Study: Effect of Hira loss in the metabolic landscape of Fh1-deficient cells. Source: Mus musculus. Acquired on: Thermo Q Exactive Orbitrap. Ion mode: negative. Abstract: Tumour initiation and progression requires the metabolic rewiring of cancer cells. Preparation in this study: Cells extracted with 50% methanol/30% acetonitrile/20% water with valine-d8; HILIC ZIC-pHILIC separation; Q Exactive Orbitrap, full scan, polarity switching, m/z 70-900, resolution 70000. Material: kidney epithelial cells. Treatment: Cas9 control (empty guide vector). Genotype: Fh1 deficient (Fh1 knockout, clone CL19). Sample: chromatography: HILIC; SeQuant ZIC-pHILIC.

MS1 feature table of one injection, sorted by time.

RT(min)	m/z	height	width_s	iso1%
11.80	232.925	2.4e5	13	-
11.80	208.935	1.7e5	6	-
11.80	132.030	1.5e5	15	-
11.80	174.955	1.3e5	12	-
11.80	310.130	1.0e5	15	-
11.80	271.105	9.1e4	10	-
11.80	448.005	8.7e4	9	-
11.80	117.929	7.7e4	13	-
11.80	231.088	7.2e4	15	-
11.80	199.098	7.1e4	20	-
11.80	210.932	6.8e4	3	-
11.80	185.065	6.6e4	15	-
11.82	254.883	6.7e5	15	-
11.82	252.885	6.4e5	15	-
11.82	172.025	5.0e5	13	-
11.82	78.919	3.9e5	8	-
11.82	195.906	3.0e5	14	-
11.82	272.884	2.9e5	14	-
11.82	343.068	2.3e5	42	-
11.82	88.988	2.1e5	14	-
11.82	330.862	1.9e5	10	-
11.82	332.860	1.6e5	12	-
11.82	182.997	1.4e5	35	-
11.82	390.951	1.2e5	7	-
11.82	196.904	9.3e4	12	-
11.82	255.882	8.2e4	10	-
11.82	439.114	7.3e4	6	-
11.82	244.119	7.1e4	14	-
11.84	234.914	8.0e5	5	-
11.84	312.892	6.1e5	5	-
11.84	330.902	5.9e5	5	-
11.86	314.881	9.2e5	3	-
11.86	236.903	4.6e5	13	-
11.86	606.076	1.5e5	6	-
11.86	419.012	8.7e4	9	-
11.86	309.006	7.4e4	5	-
11.88	326.989	4.6e5	8	-
11.88	524.000	1.6e5	10	-
11.88	474.814	9.9e4	16	-
11.88	409.147	9.4e4	3	-
11.88	423.162	8.5e4	19	-
11.88	221.061	6.6e4	7	-
11.90	236.984	2.8e5	73	-
11.90	270.739	7.4e4	39	-
11.92	125.900	1.6e5	9	-
11.92	137.941	1.1e5	25	-
11.92	166.975	6.9e4	9	-
11.94	169.850	2.5e5	384	-
11.94	167.852	1.8e5	57	-
11.94	322.045	1.5e5	9	-
11.94	309.061	9.5e4	14	-
11.94	136.962	9.2e4	12	-
11.94	378.013	8.5e4	8	-
11.94	142.917	7.8e4	24	-
11.96	158.926	3.7e5	27	-
11.96	280.036	2.3e5	20	-
11.96	363.126	1.6e5	66	-
11.96	513.824	1.3e5	7	-
11.96	234.969	1.2e5	72	-
11.96	166.041	9.1e4	5	-
11.96	140.012	8.4e4	9	-
11.96	336.062	8.2e4	9	-
11.98	84.009	7.6e5	71	-
11.98	135.945	2.5e5	27	-
11.98	294.928	2.4e5	22	-
11.98	114.997	1.7e5	9	-
11.98	632.782	1.3e5	14	-
11.98	115.016	1.1e5	8	-
11.98	274.142	8.4e4	17	-
12.00	115.012	1.7e5	10	-
12.00	151.040	1.6e5	14	-
12.00	86.025	1.3e5	332	-
12.00	222.765	1.3e5	5	-
12.02	133.020	2.1e5	9	-
12.02	238.977	1.6e5	13	-
12.02	176.944	1.5e5	12	-
12.02	139.051	1.4e5	17	-
12.02	198.918	1.3e5	44	-
12.02	608.837	1.2e5	14	-
12.02	326.092	1.1e5	9	-
12.03	308.058	9.3e5	37	-
12.03	610.801	6.9e5	23	-
12.03	216.929	3.4e5	76	-
12.03	488.879	3.1e5	21	-
12.03	203.068	2.2e5	9	-
12.03	652.758	1.7e5	19	-
12.03	275.022	1.4e5	6	-
12.03	586.855	1.2e5	16	-
12.03	105.019	1.1e5	286	-
12.03	136.986	1.1e5	8	-
12.05	87.009	9.1e5	12	-
12.05	357.000	3.6e5	21	-
12.05	80.965	3.2e5	10	-
12.05	406.035	1.8e5	28	-
12.05	93.019	1.2e5	22	-
12.05	114.056	1.2e5	143	-
12.05	117.056	9.3e4	35	-
12.07	96.966	3.2e5	13	-
12.07	230.992	3.1e5	10	-
12.07	156.013	2.8e5	555	-
12.07	510.861	1.8e5	45	-
12.07	177.092	1.2e5	83	-
12.09	98.974	4.1e5	20	-
12.09	404.055	2.4e5	34	-
12.09	118.952	2.1e5	32	-
12.09	125.900	1.9e5	9	-
12.09	200.944	1.2e5	13	-
12.09	137.025	8.9e4	14	-
12.11	196.951	4.5e5	25	-
12.11	221.119	2.4e5	548	-
12.11	504.013	2.1e5	30	-
12.11	266.741	1.9e5	248	-
12.11	194.956	1.8e5	13	-
12.11	261.038	1.1e5	9	-
12.11	260.026	8.2e4	19	-
12.11	415.847	6.7e4	15	-
12.13	314.906	4.7e5	29	-
12.13	80.965	3.2e5	5	-
12.13	514.825	1.0e5	16	-
12.13	482.962	8.9e4	20	-
12.17	96.944	7.2e4	15	-
12.19	152.987	7.2e5	9	-
12.19	241.012	2.5e5	9	-
12.19	125.900	1.5e5	15	-
12.19	175.947	1.3e5	21	-
12.21	189.052	5.0e5	9	-
12.21	96.966	2.8e5	13	-
12.21	601.989	1.2e5	30	-
12.21	287.996	1.0e5	7	-
12.21	171.848	7.8e4	16	-
12.23	338.989	7.0e5	8	-
12.23	412.883	5.1e5	29	-
12.23	268.917	2.6e5	7	-
12.23	534.806	1.6e5	14	-
12.25	266.959	7.5e5	9	-
12.25	364.945	2.6e5	9	-
12.25	340.995	1.3e5	7	-
12.25	96.977	1.1e5	16	-
12.25	306.990	1.0e5	9	-
12.25	221.151	8.2e4	72	-
12.25	264.161	6.6e4	20	-
12.27	535.039	2.9e5	9	24
12.27	309.006	2.4e5	12	-
12.27	150.980	1.6e5	9	-
12.31	80.965	3.1e5	17	-
12.32	480.983	2.3e5	14	-
12.32	485.070	2.1e5	8	-
12.32	98.967	1.3e5	16	-
12.32	583.047	1.2e5	9	-
12.32	681.024	7.3e4	6	-
12.34	271.105	5.9e5	9	11
12.34	144.054	1.3e5	7	-
12.34	663.026	1.0e5	8	-
12.34	72.280	9.6e4	7	-
12.34	311.098	8.8e4	6	-
12.34	290.113	8.6e4	8	-
12.36	282.021	3.9e5	8	22
12.36	111.020	1.4e5	278	-
12.36	141.264	1.1e5	9	-
12.38	403.999	1.4e5	9	-
12.38	172.001	9.9e4	59	-
12.38	323.029	6.9e4	23	-
12.40	88.040	2.7e5	263	-
12.40	125.900	1.5e5	15	-
12.40	268.998	7.5e4	9	-
12.40	325.185	7.2e4	35	-
12.40	461.161	7.2e4	31	-
12.40	421.008	6.7e4	14	-
12.42	110.072	7.9e4	214	-
12.42	152.072	7.4e4	6	-
12.42	239.130	6.7e4	20	-
12.44	116.080	2.1e5	418	-
12.44	259.013	8.1e4	10	-
12.48	178.885	5.0e5	62	-
12.48	273.014	3.4e5	8	-
12.48	370.991	9.3e4	8	-
12.48	315.051	7.8e4	7	-
12.50	136.992	6.6e5	41	-
12.50	273.004	3.0e5	8	-
12.50	184.002	2.2e5	13	-
12.50	114.020	1.3e5	278	-
12.50	219.186	8.3e4	22	-
12.50	632.783	7.5e4	10	-
12.50	137.941	6.8e4	14	-
12.52	362.052	1.5e5	13	-
12.52	432.858	1.0e5	43	-
12.52	152.927	6.9e4	79	-
12.56	216.982	8.7e5	12	11
12.56	425.082	5.3e5	10	14
12.56	176.944	7.1e4	6	-
12.56	386.109	6.7e4	7	-
12.58	288.132	5.3e5	9	11
12.58	319.044	1.6e5	13	-
12.58	198.894	1.4e5	62	-
12.58	532.842	7.6e4	12	-
12.58	181.072	6.8e4	65	-
12.58	185.119	6.7e4	15	-
12.60	197.895	5.3e5	74	-
12.60	272.001	2.5e5	9	-
12.60	125.900	1.6e5	14	-
